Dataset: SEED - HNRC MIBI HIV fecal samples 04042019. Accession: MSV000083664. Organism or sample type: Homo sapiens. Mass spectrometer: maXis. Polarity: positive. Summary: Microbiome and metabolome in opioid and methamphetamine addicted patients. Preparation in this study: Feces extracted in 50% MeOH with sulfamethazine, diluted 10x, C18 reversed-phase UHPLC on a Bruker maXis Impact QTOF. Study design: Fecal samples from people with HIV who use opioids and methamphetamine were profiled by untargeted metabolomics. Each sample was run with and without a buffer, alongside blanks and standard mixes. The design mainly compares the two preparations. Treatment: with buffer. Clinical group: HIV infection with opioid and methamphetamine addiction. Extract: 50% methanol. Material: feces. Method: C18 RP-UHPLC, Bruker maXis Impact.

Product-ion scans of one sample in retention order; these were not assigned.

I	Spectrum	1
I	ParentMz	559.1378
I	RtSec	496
mass/charge    Abund
-----------------------------
89.0600        7
223.0659       9
224.0629       5
225.0563       9
269.0013       5
277.2173       5
283.0504       5
286.0124       6
287.0112       12
301.0604       14
301.2127       30
355.0726       5
356.0714       6
357.0756       19
557.3831       6
557.4619       11
559.1367       100

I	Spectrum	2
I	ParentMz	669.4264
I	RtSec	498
mass/charge    Abund
-----------------------------
667.4160       3
669.4233       100

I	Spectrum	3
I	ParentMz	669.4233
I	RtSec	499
mass/charge    Abund
-----------------------------
122.0667       4
667.4770       5
669.4253       100

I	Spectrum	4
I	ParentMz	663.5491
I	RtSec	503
mass/charge    Abund
-----------------------------
97.1034        3
133.0876       3
233.1897       5
522.5300       100
523.5322       46
524.5301       10
660.3728       3

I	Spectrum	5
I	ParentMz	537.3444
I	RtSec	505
mass/charge    Abund
-----------------------------
283.2855       3
496.2964       10
497.3052       4
535.2737       4
535.3442       3
537.3464       100

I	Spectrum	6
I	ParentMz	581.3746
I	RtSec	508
mass/charge    Abund
-----------------------------
397.3698       12
578.5028       3
581.3729       100

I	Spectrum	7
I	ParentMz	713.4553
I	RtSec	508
mass/charge    Abund
-----------------------------
306.2837       19
711.3786       5
711.4321       6
711.5207       8
713.4502       100

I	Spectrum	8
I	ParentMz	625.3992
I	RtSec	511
mass/charge    Abund
-----------------------------
289.9444       1
331.9577       2
393.9732       3
413.9795       2
415.9784       2
455.9923       2
476.0004       3
477.9934       4
478.9998       1
540.0121       11
541.0176       2
558.0216       4
622.0359       100
623.0395       25
625.4003       7

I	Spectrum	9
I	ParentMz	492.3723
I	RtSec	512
mass/charge    Abund
-----------------------------
292.1936       41
293.1997       8
381.2001       5
421.3326       21
492.3716       100

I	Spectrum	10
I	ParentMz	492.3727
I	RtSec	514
mass/charge    Abund
-----------------------------
292.1906       74
293.1972       10
421.3335       20
490.3236       9
492.3726       100

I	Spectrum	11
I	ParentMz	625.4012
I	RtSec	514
mass/charge    Abund
-----------------------------
331.9574       2
351.9638       2
393.9765       3
413.9795       1
415.9793       1
455.9937       3
457.9875       1
475.9984       3
477.9952       4
540.0123       13
541.0179       2
558.0247       5
622.0360       100
623.0391       26
625.4018       5

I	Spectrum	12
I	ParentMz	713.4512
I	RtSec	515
mass/charge    Abund
-----------------------------
102.0688       5
177.1159       4
282.2867       5
306.2825       19
307.2884       5
337.2375       19
619.4261       5
711.4451       7
711.5273       76
711.9391       9
713.4562       100

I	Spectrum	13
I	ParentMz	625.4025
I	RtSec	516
mass/charge    Abund
-----------------------------
331.9546       1
351.9597       1
393.9754       2
413.9803       2
415.9781       1
455.9911       2
475.9989       2
477.9956       5
540.0124       11
541.0154       2
558.0252       4
622.0366       100
623.0393       24
625.4020       6

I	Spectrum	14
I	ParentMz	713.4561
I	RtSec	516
mass/charge    Abund
-----------------------------
306.2863       12
307.2813       8
337.2383       19
338.2420       6
619.4349       7
711.4412       11
711.5269       70
713.4543       100

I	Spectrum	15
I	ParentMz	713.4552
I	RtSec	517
mass/charge    Abund
-----------------------------
128.9552       5
282.2806       6
306.2822       19
314.1770       4
337.2422       8
338.2360       4
619.4390       4
682.9295       5
711.4650       15
711.5296       45
711.9480       8
713.4515       100

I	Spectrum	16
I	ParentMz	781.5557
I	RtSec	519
mass/charge    Abund
-----------------------------
89.0618        7
133.0869       5
287.1544       5
522.5330       9
781.5529       100

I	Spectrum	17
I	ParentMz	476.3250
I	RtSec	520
mass/charge    Abund
-----------------------------
184.8933       8
194.0273       11
251.0513       5
307.1136       12
458.3149       100
459.3174       36
460.3180       12

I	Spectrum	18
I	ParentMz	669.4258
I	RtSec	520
mass/charge    Abund
-----------------------------
133.0897       6
184.8914       3
233.1940       4
254.2170       3
568.8581       6
569.3594       4
581.3683       4
666.4597       4
667.4144       5
669.4264       100

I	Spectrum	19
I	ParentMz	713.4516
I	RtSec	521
mass/charge    Abund
-----------------------------
133.0903       4
306.2822       18
641.4324       5
710.4800       7
711.4533       7
711.5247       13
711.9366       4
713.4489       100

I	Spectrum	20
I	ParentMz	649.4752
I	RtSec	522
mass/charge    Abund
-----------------------------
226.2525       2
242.8483       2
254.2149       2
259.2108       2
268.2722       2
277.2143       2
546.8389       2
646.4070       15
646.9182       10
647.4122       6
647.9087       2
649.4739       100

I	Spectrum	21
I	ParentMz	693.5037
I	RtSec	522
mass/charge    Abund
-----------------------------
226.2538       5
233.1916       4
268.2813       7
355.2692       17
356.2734       5
552.5436       5
690.4446       10
690.9354       6
691.4377       9
693.4999       100

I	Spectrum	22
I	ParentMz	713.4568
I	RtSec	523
mass/charge    Abund
-----------------------------
306.2786       15
619.4349       6
678.4258       5
681.8940       7
711.5335       5
713.4553       100

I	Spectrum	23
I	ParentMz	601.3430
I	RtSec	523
mass/charge    Abund
-----------------------------
277.2195       56
359.2119       100

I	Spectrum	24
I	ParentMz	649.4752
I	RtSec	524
mass/charge    Abund
-----------------------------
133.0870       5
147.0829       4
254.2195       3
268.2748       7
277.2170       6
546.8427       4
646.4103       25
646.9081       16
647.4158       4
649.4744       100

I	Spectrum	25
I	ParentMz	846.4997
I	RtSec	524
mass/charge    Abund
-----------------------------
117.0929       3
133.0893       5
149.1010       2
159.1031       3
233.1913       8
234.1934       2
277.2155       5
282.2802       3
625.4168       3
666.6542       7
667.6459       5
668.6499       3
684.6607       7
757.4761       3
801.5097       6
814.4942       3
815.0045       3
815.5016       4
843.5558       3
844.0219       4
844.5103       11
846.4993       100

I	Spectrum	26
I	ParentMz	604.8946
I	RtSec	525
mass/charge    Abund
-----------------------------
121.0636       2
254.2126       4
298.2396       4
502.8193       11
503.8042       2
601.6744       2
601.8880       5
602.0136       2
602.3819       13
602.8843       13
603.3672       4
604.8926       100

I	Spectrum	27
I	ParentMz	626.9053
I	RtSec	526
mass/charge    Abund
-----------------------------
277.2196       2
524.8382       4
542.0148       2
622.0360       2
623.0430       9
623.8966       5
624.0407       48
624.3948       8
624.8965       5
625.0401       6
625.3997       100
626.9033       34

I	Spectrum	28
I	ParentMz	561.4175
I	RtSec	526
mass/charge    Abund
-----------------------------
121.0644       5
147.0804       6
171.0666       6
184.8926       10
254.2126       5
346.7968       6
558.3450       16
558.8448       10
559.3509       6
559.4681       6
559.5182       12
561.4206       100

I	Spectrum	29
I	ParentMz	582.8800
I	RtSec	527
mass/charge    Abund
-----------------------------
87.0480        2
121.0663       3
135.1212       2
184.8896       2
233.1942       2
254.2160       4
277.2173       3
298.2420       7
480.8050       8
481.3069       5
481.8065       2
580.3661       18
580.8685       11
581.3734       100
582.8798       96

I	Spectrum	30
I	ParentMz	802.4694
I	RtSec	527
mass/charge    Abund
-----------------------------
89.0599        1
121.0656       1
133.0847       3
147.0804       1
165.0917       1
233.1927       6
234.1908       1
277.2213       4
278.2218       2
451.2379       1
622.6161       1
637.3746       1
669.4319       1
713.4538       1
757.4805       5
758.4817       1
770.4742       2
770.9851       3
771.4626       1
799.9906       4
800.4884       3
802.4698       100

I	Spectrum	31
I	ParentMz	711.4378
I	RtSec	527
mass/charge    Abund
-----------------------------
89.0614        1
121.0667       2
133.0871       3
135.1157       2
165.0928       2
233.1896       4
247.1421       1
277.2235       3
336.2510       1
407.2084       2
451.2318       3
566.5692       2
567.5661       5
568.5726       2
681.4250       2
708.4864       3
708.9557       3
709.4561       2
709.4944       3
711.4374       100

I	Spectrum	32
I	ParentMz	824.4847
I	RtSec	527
mass/charge    Abund
-----------------------------
87.0470        3
89.0597        3
177.1239       3
233.1933       4
277.2174       5
566.5588       9
567.5654       4
637.3799       4
757.4901       3
780.4550       11
780.9551       8
781.4509       3
792.4782       9
792.9919       7
793.4797       3
801.4897       4
821.5757       7
822.4700       3
822.5306       3
824.4842       100

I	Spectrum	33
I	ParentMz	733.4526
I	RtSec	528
mass/charge    Abund
-----------------------------
89.0611        7
179.0997       5
184.8908       5
233.1971       8
264.2739       14
277.2213       13
306.2918       13
689.4134       16
689.9185       17
690.4321       6
703.4454       5
730.4904       14
730.9954       8
733.4548       100

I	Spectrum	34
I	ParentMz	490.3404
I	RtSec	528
mass/charge    Abund
-----------------------------
195.0529       1
208.0445       14
209.0515       3
210.0545       1
472.3297       100
473.3329       34
474.3297       9
475.3361       2
490.3389       1

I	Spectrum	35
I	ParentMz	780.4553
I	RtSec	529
mass/charge    Abund
-----------------------------
89.0601        1
121.0662       2
133.0885       1
147.0808       2
165.0918       1
233.1929       8
277.2188       6
357.2826       1
495.2597       1
522.5340       1
637.3803       2
669.4250       2
713.4593       3
748.4599       2
748.9672       2
757.4771       3
758.4826       2
777.5351       2
777.9763       4
778.4720       3
778.5388       1
780.4568       100

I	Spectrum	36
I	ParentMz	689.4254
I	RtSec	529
mass/charge    Abund
-----------------------------
133.0903       1
147.0817       2
165.0922       1
233.1925       2
277.2207       2
278.2219       1
281.2531       2
299.2609       2
311.6877       1
355.2665       3
356.2681       1
357.2829       4
407.2141       1
451.2388       2
495.2555       1
637.3781       1
659.4116       2
686.3868       1
686.4529       2
686.9536       3
687.4550       3
689.4232       100

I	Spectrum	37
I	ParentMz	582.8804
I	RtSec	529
mass/charge    Abund
-----------------------------
243.1239       2
254.2173       2
398.3698       2
480.8051       6
481.3006       4
558.0158       2
579.8669       2
580.3657       11
580.8674       3
581.3721       100
582.8793       73

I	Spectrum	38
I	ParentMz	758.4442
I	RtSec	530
mass/charge    Abund
-----------------------------
89.0597        1
121.0662       1
133.0894       1
147.0815       1
165.0935       2
233.1934       4
234.1957       1
277.2188       4
407.2064       1
495.2660       1
581.3729       1
625.3987       1
669.4301       2
713.4524       2
714.4570       1
726.4521       2
726.9531       2
727.4636       1
739.4694       1
755.9655       3
756.4570       2
758.4445       100

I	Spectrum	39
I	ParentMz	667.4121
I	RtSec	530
mass/charge    Abund
-----------------------------
121.0677       1
133.0879       1
147.0829       1
163.1116       1
165.0927       3
233.1931       4
277.2163       3
289.1704       1
311.1848       2
311.6884       1
333.2028       2
355.2128       1
363.1870       1
451.2321       2
495.2585       1
522.5313       2
523.5349       7
524.5561       1
664.4575       2
664.9515       1
665.4445       1
667.4115       100

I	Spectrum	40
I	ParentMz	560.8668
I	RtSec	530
mass/charge    Abund
-----------------------------
184.8875       2
233.1949       2
254.2168       3
277.2196       3
329.2377       2
458.7931       7
459.2908       3
557.8746       3
558.3555       7
558.8563       7
560.8644       100

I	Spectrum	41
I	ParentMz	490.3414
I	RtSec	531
mass/charge    Abund
-----------------------------
184.8864       4
208.0435       10
209.0481       3
472.3292       100
473.3340       42
474.3243       9
490.3400       6

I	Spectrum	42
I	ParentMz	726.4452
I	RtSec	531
mass/charge    Abund
-----------------------------
121.0663       2
133.0870       2
147.0850       2
165.0914       2
177.1184       1
233.1923       6
277.2202       3
304.1992       1
304.7036       1
363.1810       2
407.2128       3
451.2345       3
452.2435       1
495.2633       1
645.3920       1
669.4362       2
689.4254       2
689.9218       1
713.4589       1
723.9628       1
724.4628       2
726.4434       100

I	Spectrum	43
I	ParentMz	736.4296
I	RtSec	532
mass/charge    Abund
-----------------------------
89.0602        1
121.0658       2
133.0878       1
147.0804       1
149.0972       1
165.0926       1
233.1932       6
268.2758       1
277.2183       4
278.2240       1
407.2123       1
495.2581       1
625.4036       1
669.4269       3
704.4398       3
704.9400       2
705.4410       2
713.4565       5
714.4558       2
733.9423       3
734.4484       2
736.4294       100

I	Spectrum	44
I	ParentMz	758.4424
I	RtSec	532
mass/charge    Abund
-----------------------------
87.0457        1
147.0839       2
233.1917       6
277.2214       4
278.2178       2
493.3270       1
495.2578       2
549.3013       2
581.3758       2
625.3984       2
669.4223       2
704.9367       2
713.4598       2
714.4239       2
714.9135       2
715.4239       2
726.4393       4
726.9482       4
727.4534       3
755.9676       2
756.4656       3
758.4435       100

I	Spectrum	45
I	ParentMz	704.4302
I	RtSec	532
mass/charge    Abund
-----------------------------
89.0605        1
121.0666       2
147.0808       1
165.0903       1
177.1157       1
209.1206       1
233.1927       6
234.1967       2
259.2080       1
277.2188       3
278.2265       1
363.1834       1
407.2094       2
408.2132       1
451.2371       1
566.5630       3
567.5594       1
667.4051       2
667.9103       1
701.9525       2
702.4462       1
704.4294       100

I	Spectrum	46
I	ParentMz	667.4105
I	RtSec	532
mass/charge    Abund
-----------------------------
121.0652       2
165.0947       3
184.8933       3
233.1925       10
240.2665       2
277.2186       6
522.5250       4
523.5341       22
524.5174       8
525.5185       4
664.4291       2
664.4768       3
665.4342       2
665.4662       3
667.4092       100

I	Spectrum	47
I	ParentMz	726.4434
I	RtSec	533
mass/charge    Abund
-----------------------------
89.0600        3
209.1185       3
225.1318       3
233.1927       7
277.2155       10
363.1794       5
407.2081       3
451.2414       3
495.2675       2
645.9042       3
669.4268       4
670.4291       2
682.4113       3
682.8999       3
689.9319       2
690.4072       2
713.4543       7
722.9045       6
723.3857       4
723.9537       4
724.4812       2
726.4456       100

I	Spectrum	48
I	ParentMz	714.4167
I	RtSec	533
mass/charge    Abund
-----------------------------
121.0650       1
147.0820       2
165.0934       1
233.1920       5
234.1928       1
277.2195       3
278.2240       1
306.2817       1
407.2062       1
451.2415       1
581.3723       2
625.3997       3
626.4056       1
669.4286       4
670.4355       2
682.4230       2
682.9236       2
695.4415       1
711.4438       1
711.9366       1
712.4357       1
714.4161       100

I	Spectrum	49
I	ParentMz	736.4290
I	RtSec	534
mass/charge    Abund
-----------------------------
89.0610        1
133.0869       3
147.0821       3
226.2549       2
233.1919       5
234.1956       2
268.2776       2
277.2209       5
407.2048       1
451.2321       2
625.4007       2
669.4218       4
670.4321       1
692.9083       2
704.4279       5
704.9443       2
705.4391       2
713.4556       4
714.4516       2
733.9449       3
734.4249       1
736.4291       100

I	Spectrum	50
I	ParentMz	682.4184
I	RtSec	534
mass/charge    Abund
-----------------------------
121.0665       2
133.0868       1
147.0797       1
149.0965       1
165.0957       1
209.1237       1
233.1924       4
234.1965       1
277.2183       4
363.1762       1
407.2088       2
408.2055       1
451.2302       2
495.2610       1
539.2869       1
625.4047       1
645.4009       1
645.9002       1
646.3994       1
669.4243       1
679.9332       1
682.4174       100

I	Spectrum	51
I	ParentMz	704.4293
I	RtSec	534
mass/charge    Abund
-----------------------------
121.0652       4
233.1930       8
244.8442       2
255.1582       2
277.2190       8
278.2293       2
354.3468       2
363.1848       3
407.2067       2
451.2388       3
495.2664       2
566.5627       5
625.3951       3
643.4484       2
669.4193       3
700.8881       2
701.9523       3
704.4315       100

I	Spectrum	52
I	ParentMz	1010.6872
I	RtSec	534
mass/charge    Abund
-----------------------------
133.0893       1
254.2139       4
255.2207       1
277.2184       1
298.2468       1
299.2473       1
300.2941       1
666.6437       1
684.6581       1
685.6574       1
692.4106       1
989.7137       1
990.7301       1
1006.6688      1
1007.6724      1
1010.6873      100

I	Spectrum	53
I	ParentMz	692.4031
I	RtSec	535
mass/charge    Abund
-----------------------------
121.0669       2
133.0878       1
147.0820       2
165.0918       1
233.1926       5
234.1946       1
277.2201       3
355.2682       4
407.2041       1
451.2368       1
493.3181       1
537.3478       1
581.3704       2
625.4034       3
626.4025       1
660.4184       3
660.9109       2
669.4280       4
670.4300       2
689.9216       1
690.4224       1
692.4032       100

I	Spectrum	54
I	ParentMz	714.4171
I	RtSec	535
mass/charge    Abund
-----------------------------
121.0659       2
133.0878       1
147.0832       2
165.0921       2
233.1944       3
277.2188       3
306.2831       2
307.2858       2
407.2070       1
493.3225       1
537.3491       1
581.3709       1
625.4026       2
626.4080       1
669.4310       3
670.3807       1
682.4150       3
682.9265       4
711.4301       1
711.9042       1
712.4327       2
714.4162       100

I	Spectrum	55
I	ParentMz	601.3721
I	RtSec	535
mass/charge    Abund
-----------------------------
89.0604        1
121.0641       2
147.0787       1
165.0917       2
233.1946       2
277.2229       1
278.2188       1
289.1731       1
311.1850       1
333.2020       1
407.2118       1
421.1933       1
451.2282       1
509.2344       1
553.2780       1
598.4641       1
599.3932       1
599.4633       1
601.3704       100

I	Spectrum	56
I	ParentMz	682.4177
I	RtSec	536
mass/charge    Abund
-----------------------------
89.0612        1
121.0649       2
133.0874       1
147.0826       2
165.0927       1
209.1178       1
233.1920       5
234.1968       2
277.2211       5
407.2121       2
451.2470       2
459.3570       1
539.2958       2
601.3644       1
625.4037       3
638.3849       1
645.3927       2
669.4278       3
679.4327       2
679.9424       1
680.4234       1
682.4166       100

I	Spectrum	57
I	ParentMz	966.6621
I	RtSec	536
mass/charge    Abund
-----------------------------
254.2124       3
255.2174       2
298.2405       1
299.2436       1
763.5082       1
945.6852       1
946.6844       1
966.6608       100

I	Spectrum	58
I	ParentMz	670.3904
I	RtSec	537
mass/charge    Abund
-----------------------------
121.0666       2
147.0811       1
149.0990       1
233.1918       4
234.1981       1
277.2198       2
407.2087       1
449.2982       1
451.2368       1
493.3197       1
537.3486       1
563.3647       1
581.3728       1
607.3865       1
625.3967       4
626.4028       1
638.3986       2
638.9047       1
651.4224       1
667.4157       1
667.9051       1
670.3898       100

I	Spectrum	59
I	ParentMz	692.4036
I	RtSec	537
mass/charge    Abund
-----------------------------
89.0593        2
121.0659       2
133.0886       1
147.0825       1
149.0987       1
165.0928       2
233.1954       4
277.2200       6
355.2686       8
356.2696       3
363.1831       1
451.2391       1
581.3680       2
607.3909       2
625.4031       3
651.4169       1
660.4144       5
660.9072       3
661.4000       1
669.4282       5
670.4303       3
692.4017       100

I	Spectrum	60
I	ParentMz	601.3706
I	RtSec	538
mass/charge    Abund
-----------------------------
133.0880       2
147.0819       2
149.0973       2
233.1919       4
266.2915       3
277.2214       4
451.2359       2
598.4553       4
599.4712       3
601.3711       100
